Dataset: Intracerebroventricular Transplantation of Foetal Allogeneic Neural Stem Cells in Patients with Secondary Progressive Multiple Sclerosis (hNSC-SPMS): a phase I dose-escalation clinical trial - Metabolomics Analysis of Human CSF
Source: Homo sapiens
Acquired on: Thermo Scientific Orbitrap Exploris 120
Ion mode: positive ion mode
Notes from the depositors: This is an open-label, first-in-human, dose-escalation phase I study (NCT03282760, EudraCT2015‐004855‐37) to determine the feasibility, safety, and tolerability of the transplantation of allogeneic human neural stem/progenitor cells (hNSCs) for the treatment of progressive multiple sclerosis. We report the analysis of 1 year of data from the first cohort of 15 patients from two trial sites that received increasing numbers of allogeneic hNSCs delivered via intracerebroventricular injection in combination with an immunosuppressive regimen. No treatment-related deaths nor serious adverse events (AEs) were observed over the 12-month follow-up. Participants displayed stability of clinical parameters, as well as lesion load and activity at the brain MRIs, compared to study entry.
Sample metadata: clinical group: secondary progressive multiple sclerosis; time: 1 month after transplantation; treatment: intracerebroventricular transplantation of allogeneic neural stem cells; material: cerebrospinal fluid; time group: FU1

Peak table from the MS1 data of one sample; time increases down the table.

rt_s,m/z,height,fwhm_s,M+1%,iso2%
201,727.143,5.5e4,1,-,-
201,427.220,5.1e4,2,-,-
202,140.068,2.6e5,3,-,-
202,248.148,9.6e4,3,-,-
202,341.305,6.6e5,2,25,3
202,360.319,3.6e5,2,13,-
202,267.268,5.1e4,2,-,-
203,739.607,3.0e5,2,45,14
203,386.275,1.0e5,2,45,-
203,449.285,8.6e4,2,23,-
203,565.429,5.2e4,2,54,-
203,826.500,4.4e4,2,55,-
203,861.162,5.9e4,1,-,-
204,619.099,4.7e5,2,48,33
204,845.113,4.5e5,1,84,52
204,562.128,1.9e5,21,38,-
204,614.143,1.9e5,1,62,36
204,691.138,1.8e5,3,61,50
204,806.244,1.7e5,1,68,49
204,805.150,1.4e5,1,71,53
204,655.133,8.2e4,4,-,-
204,799.141,7.3e4,2,78,67
204,658.223,6.5e4,3,-,-
204,373.081,5.8e4,1,-,-
204,859.132,5.6e4,2,-,-
204,686.183,2.5e5,3,-,-
204,103.956,1.6e5,4,-,-
204,840.158,1.1e5,1,61,57
204,688.180,8.7e4,3,44,-
204,582.208,4.3e4,4,-,-
204,87.092,2.9e5,2,-,-
204,128.118,2.4e5,3,-,-
204,163.098,1.9e5,4,-,-
204,111.092,1.8e5,3,-,-
204,126.103,1.7e5,3,-,-
204,97.076,1.3e5,3,-,-
204,112.087,1.0e5,3,-,-
204,96.068,8.7e4,3,-,-
204,88.076,6.5e4,8,-,-
204,95.061,6.5e4,3,-,-
204,70.065,5.3e4,1,-,-
204,138.103,4.8e4,3,-,-
204,149.082,4.5e4,4,-,-
204,125.107,4.5e4,1,-,-
205,101.071,1.1e5,2,-,-
205,153.113,8.2e4,4,-,-
205,701.138,7.4e4,4,53,35
205,151.098,5.6e4,3,-,-
205,488.109,5.3e4,19,-,-
205,113.071,6.4e5,1,-,-
205,124.087,4.8e5,1,6,-
205,83.060,4.0e5,1,-,-
205,140.082,1.8e5,3,-,-
205,649.125,1.6e5,3,59,39
205,687.183,1.4e5,3,-,-
205,182.985,1.0e5,21,-,-
205,723.165,7.6e4,3,59,44
205,723.144,4.4e4,2,-,-
205,99.055,5.3e5,5,-,-
205,123.079,1.9e5,4,-,-
205,98.071,4.3e4,3,-,-
205,702.214,4.6e5,2,59,43
205,931.204,8.8e4,4,65,57
205,521.118,6.7e4,2,-,-
205,567.892,5.9e4,7,-,-
205,554.140,5.1e4,2,41,-
206,725.143,4.4e4,2,53,-
206,627.216,8.7e4,4,-,-
206,165.113,6.8e4,3,-,-
206,313.274,1.4e5,3,-,-
206,329.160,1.0e5,3,-,-
206,411.094,9.5e4,22,-,-
206,179.093,8.8e4,4,-,-
206,176.106,7.5e4,2,-,-
206,161.082,7.4e4,3,-,-
206,879.247,7.0e4,5,-,-
206,202.109,6.3e4,4,-,-
206,160.074,6.2e4,4,-,-
206,166.097,5.4e4,3,-,-
206,696.484,5.4e4,3,41,-
206,332.288,5.4e4,5,-,-
206,338.342,5.4e4,4,-,-
206,299.258,4.4e4,4,-,-
207,880.263,2.2e5,6,78,62
207,698.500,1.0e5,3,48,-
207,884.259,4.4e4,5,45,-
207,861.183,7.4e5,6,40,-
207,626.216,1.4e5,4,-,-
207,879.168,1.3e5,6,72,-
207,631.172,1.0e5,4,49,-
207,925.174,9.0e4,5,-,-
207,691.398,7.7e4,4,54,-
207,653.441,5.2e4,4,-,-
207,685.187,4.9e4,4,-,-
207,557.173,4.3e4,8,-,-
207,818.194,3.4e5,5,-,-
207,83.060,1.9e5,1,-,-
207,927.173,5.2e4,5,-,-
207,653.125,4.8e4,3,-,-
208,835.124,3.0e5,4,64,52
208,883.261,7.3e4,6,-,-
208,709.148,6.0e4,2,45,31
208,690.160,4.8e4,2,42,-
208,693.117,2.5e5,3,49,37
208,745.154,2.4e5,4,59,42
208,863.181,9.5e4,6,-,-
208,881.167,8.1e4,5,-,-
208,688.162,7.7e4,3,-,-
208,770.135,5.5e4,3,-,-
208,383.204,5.5e4,2,-,-
208,819.192,2.7e5,5,59,27
208,727.143,1.2e5,4,70,44
208,878.247,8.8e4,4,-,-
208,248.170,5.8e4,18,-,-
208,817.194,4.9e5,5,-,-
208,877.160,1.4e5,3,74,-
208,480.157,7.2e4,14,-,-
208,926.174,6.7e4,5,-,-
208,689.162,6.0e4,3,-,-
209,110.020,3.8e5,19,-,-
209,83.061,4.6e5,1,-,-
209,124.087,3.2e5,1,-,-
209,87.092,3.0e5,1,-,-
209,101.071,1.3e5,1,-,-
209,111.092,1.3e5,1,-,-
209,940.231,6.9e4,4,88,73
209,98.512,1.6e5,23,-,-
209,805.149,9.3e4,2,70,48
209,800.142,8.0e4,2,59,33
209,100.076,5.0e4,17,-,-
210,799.141,9.3e4,2,-,-
210,124.087,3.7e5,1,-,-
210,83.061,2.3e5,1,-,-
210,147.984,1.8e5,15,-,-
211,649.125,1.1e5,5,50,47
211,778.232,5.4e4,4,-,-
212,781.189,4.1e5,5,71,46
212,529.085,3.4e5,3,45,30
212,647.166,9.4e4,2,-,-
212,524.129,1.2e5,3,35,22
212,420.885,1.2e5,11,-,-
212,776.233,1.2e5,4,69,-
212,855.207,1.0e5,6,62,-
212,619.135,6.4e4,2,59,-
212,718.209,6.2e4,2,-,-
212,507.103,4.9e4,3,51,-
212,760.823,4.3e4,11,-,-
213,765.179,5.9e4,4,-,-
213,83.061,7.2e5,1,-,-
213,113.071,6.8e5,2,-,-
213,123.079,3.6e5,2,-,-
213,87.092,3.5e5,1,-,-
213,128.118,3.4e5,2,-,-
213,780.191,2.8e5,2,-,-
213,126.103,2.1e5,1,-,-
213,140.082,2.0e5,1,-,-
213,110.071,1.9e5,1,-,-
213,97.076,1.8e5,1,-,-
213,101.071,1.8e5,2,-,-
213,111.092,1.7e5,1,-,-
213,163.098,1.6e5,3,-,-
213,112.087,1.4e5,1,-,-
213,122.071,1.1e5,1,-,-
213,153.113,1.0e5,2,-,-
213,95.061,7.7e4,1,-,-
213,136.087,6.8e4,1,-,-
213,149.082,6.8e4,1,-,-
213,138.103,6.5e4,1,-,-
213,151.098,6.4e4,1,-,-
213,96.068,6.4e4,2,-,-
213,808.224,5.9e4,1,61,43
213,108.068,5.8e4,2,-,-
213,727.143,5.6e4,2,-,-
213,98.071,5.5e4,1,-,-
213,129.066,5.4e4,2,-,-
213,167.093,5.1e4,3,-,-
213,131.082,5.1e4,1,-,-
213,155.129,4.9e4,4,-,-
214,743.260,6.3e5,4,63,39
214,767.136,4.6e5,4,64,48
214,738.305,1.5e5,4,62,39
214,363.930,7.8e4,12,-,-
214,103.956,1.6e5,2,-,-
214,698.500,1.3e5,4,41,-
214,556.860,6.4e4,12,-,-
215,703.455,4.0e5,4,43,12
215,719.228,1.5e5,4,39,-
215,760.201,6.2e4,6,67,49
215,726.531,6.1e4,4,56,-
215,765.157,5.1e4,4,-,-
215,624.848,5.0e4,12,-,-
215,294.939,6.6e5,19,6,-
215,99.055,4.5e5,2,-,-
215,124.087,4.0e5,1,-,-
215,83.060,3.9e5,1,-,-
215,87.092,2.5e5,1,-,-
215,216.923,2.0e5,19,-,-
215,101.071,1.0e5,1,-,-
215,352.898,9.7e4,12,-,-
215,647.166,1.2e5,2,56,36
215,737.159,1.2e5,3,57,44
215,488.873,9.2e4,12,-,-
215,668.178,5.6e4,5,61,27
216,472.902,2.5e5,12,-,-
216,744.853,9.0e4,12,-,-
216,906.826,8.7e4,11,-,-
216,880.827,5.5e4,5,-,-
216,718.209,3.3e5,2,61,39
216,103.956,1.6e5,3,-,-
216,431.917,1.2e5,11,-,-
216,785.166,7.9e4,3,50,24
216,948.198,7.2e4,6,-,-
216,843.134,6.0e4,2,66,44
217,135.003,1.1e5,17,-,-
217,124.087,5.9e5,1,-,-
217,83.061,5.2e5,1,-,-
217,87.092,2.7e5,1,-,-
217,128.118,2.7e5,1,-,-
217,126.103,2.0e5,2,-,-
217,97.076,1.6e5,1,-,-
217,111.092,1.5e5,2,-,-
217,101.071,1.3e5,1,-,-
217,122.071,9.9e4,1,-,-
217,112.087,9.5e4,2,-,-
217,499.905,7.8e4,11,-,-
217,153.113,6.9e4,1,-,-
217,95.061,6.9e4,2,-,-
217,70.065,6.3e4,1,-,-
217,101.108,6.0e4,6,-,-
217,138.103,5.4e4,2,-,-
217,127.087,4.4e4,17,-,-
217,99.055,6.0e5,1,-,-
217,113.071,5.6e5,1,-,-
217,945.200,1.9e5,6,81,75
217,110.071,1.6e5,3,-,-
217,107.061,1.1e5,2,-,-
217,149.082,5.2e4,2,-,-
217,474.940,5.1e4,10,-,-
217,936.220,4.9e4,4,32,-
218,669.156,4.8e5,2,53,37
218,83.060,2.5e5,1,-,-
218,935.221,1.3e5,6,-,-
218,777.136,1.1e5,2,57,41
218,732.225,8.8e4,2,67,39
219,693.117,2.6e5,2,64,47
219,103.956,1.8e5,2,-,-
219,688.162,2.0e5,2,57,46
219,105.954,9.8e4,19,-,-
219,610.185,7.0e4,4,30,-
219,145.979,6.7e4,18,-,-
219,951.287,6.3e4,2,-,-
219,950.285,6.2e4,3,-,-
219,835.124,5.4e4,2,64,-
219,762.181,2.8e5,2,72,55
219,767.137,2.0e5,3,58,38
219,952.304,7.5e4,5,94,-
220,184.986,6.7e4,19,-,-
220,951.209,5.4e4,5,-,-
220,859.128,6.3e4,3,70,58
220,889.233,1.8e5,7,-,-
220,954.302,6.6e4,5,-,-
220,891.232,1.4e5,6,-,-
220,745.154,6.6e4,4,-,-
220,229.141,6.4e4,19,-,-
221,808.224,5.7e4,2,-,-
221,727.144,5.6e4,2,66,-
221,105.043,5.9e4,15,-,-
221,110.522,4.5e4,2,-,-
221,780.194,5.8e5,2,-,-
221,87.092,2.6e5,2,-,-
221,101.071,1.8e5,3,-,-
221,357.067,1.6e5,4,-,-
221,890.234,1.4e5,6,-,-
221,82.053,1.3e5,1,-,-
221,111.092,1.1e5,2,-,-
221,84.044,1.0e5,2,-,-
221,465.127,1.3e5,2,-,-
221,595.155,8.4e4,2,-,-
221,892.232,8.2e4,6,-,-
221,153.113,6.9e4,2,-,-
222,116.144,7.4e4,5,-,-
222,389.112,5.1e5,3,20,19
222,331.284,4.6e5,2,-,-
222,535.170,3.7e5,3,-,-
222,248.059,3.4e5,4,-,-
222,805.245,3.2e5,2,-,-
222,322.078,3.1e5,2,-,-
222,727.162,3.0e5,3,39,-
222,167.055,2.1e5,2,-,-
222,224.063,1.9e5,2,-,-
222,359.316,1.6e5,1,-,-
222,382.044,1.6e5,4,-,-
222,594.159,1.6e5,1,-,-
222,751.143,1.2e5,4,-,-
222,301.059,1.2e5,3,-,-
222,165.113,9.8e4,1,-,-
222,373.081,8.4e4,4,-,-
222,463.131,6.8e5,2,-,-
222,503.108,5.8e5,3,41,20
222,725.163,4.6e5,3,-,-
222,429.089,3.9e5,4,31,29
222,850.175,3.9e5,4,-,-
222,726.167,3.6e5,3,-,-
222,313.274,2.9e5,2,-,-
222,667.177,1.7e5,2,-,-
222,299.079,1.5e5,2,-,-
222,298.082,1.4e5,4,-,-
222,790.246,1.3e5,3,-,-
222,415.037,1.2e5,4,-,-
222,341.018,8.0e4,3,-,-
222,188.092,6.0e4,4,-,-
223,807.262,4.2e5,5,42,22
223,359.029,1.7e5,4,-,-
223,300.061,1.3e5,3,-,-
223,872.160,1.2e5,3,-,-
223,67.042,1.2e5,4,-,-
223,766.163,3.4e5,4,65,46
223,308.026,2.0e5,4,-,-
223,801.157,9.2e4,2,-,-
223,849.176,6.1e5,4,-,-
223,917.164,4.7e5,5,87,58
223,174.128,1.4e5,25,-,-
223,281.051,1.2e5,4,-,-
223,523.133,5.3e4,2,-,-
224,299.062,4.6e5,4,-,-
224,851.172,3.3e5,4,51,26
224,765.158,2.2e5,2,-,-
224,871.159,1.2e5,4,-,-
224,79.029,1.1e5,8,-,-
224,190.071,1.0e5,4,-,-
224,158.165,5.6e4,4,-,-
225,780.194,5.9e5,2,-,-
225,777.137,2.2e5,1,-,-
225,779.135,1.6e5,1,-,-
225,732.224,1.4e5,2,74,62
225,745.153,1.3e5,2,-,-
225,810.221,7.5e4,1,-,-
225,809.222,8.7e4,1,-,-
225,935.221,5.3e4,3,-,-
225,747.154,5.0e4,2,-,-
225,542.121,1.2e5,2,-,-
225,261.131,1.0e5,9,-,-
225,127.087,8.6e4,3,-,-
225,827.244,6.6e4,1,-,-
225,447.904,5.5e4,1,-,-
225,657.227,5.2e4,2,-,-
225,618.298,4.4e4,2,-,-
226,87.092,6.4e5,1,-,-
226,536.166,2.2e5,5,49,33
226,611.184,1.3e5,3,-,-
226,243.942,1.1e5,1,-,-
226,252.876,7.9e4,2,-,-
226,101.108,7.6e4,2,-,-
226,88.076,7.2e4,3,-,-
226,100.112,6.7e4,3,-,-
226,82.053,6.6e4,2,-,-
226,582.208,6.5e4,2,-,-
226,229.141,6.3e4,3,-,-
226,693.153,5.2e4,2,-,-
226,305.157,5.2e4,3,-,-
226,530.839,5.2e4,1,-,-
226,115.123,4.6e4,2,-,-
226,123.079,2.1e5,2,-,-
226,111.092,1.7e5,3,-,-
226,184.889,7.9e4,2,-,-
226,326.877,7.2e4,2,-,-
226,456.839,7.1e4,1,-,-
226,388.851,6.5e4,2,-,-
226,541.121,1.9e5,5,-,-
226,270.978,1.8e5,2,-,-
226,590.267,1.6e5,3,54,-
226,105.043,1.3e5,3,-,-
226,217.105,1.2e5,3,-,-
226,353.266,1.1e5,2,-,-
226,367.245,8.9e4,2,-,-
226,383.204,8.6e4,3,-,-
226,319.224,8.1e4,2,-,-
226,474.940,6.8e4,2,-,-
226,767.136,6.6e4,3,-,-
226,841.155,5.8e4,2,-,-
226,786.840,5.6e4,1,-,-
226,307.188,5.0e4,2,-,-
227,216.923,7.3e5,2,-,-
227,707.170,6.2e5,3,56,35
227,488.873,4.8e5,2,-,-
227,420.885,4.7e5,2,-,-
227,744.853,4.4e5,2,9,-
227,352.898,4.1e5,2,-,-
227,676.865,3.4e5,2,-,-
227,556.860,3.3e5,2,-,-
227,610.185,2.7e5,4,-,-
227,880.827,2.6e5,2,-,-
227,692.835,2.6e5,1,-,-
227,218.920,2.5e5,2,-,-
227,624.848,2.5e5,2,-,-
227,760.823,2.1e5,2,-,-
227,948.814,2.0e5,2,-,-
227,411.094,1.9e5,4,35,23
227,812.839,1.9e5,2,-,-
227,825.839,1.8e5,1,-,-
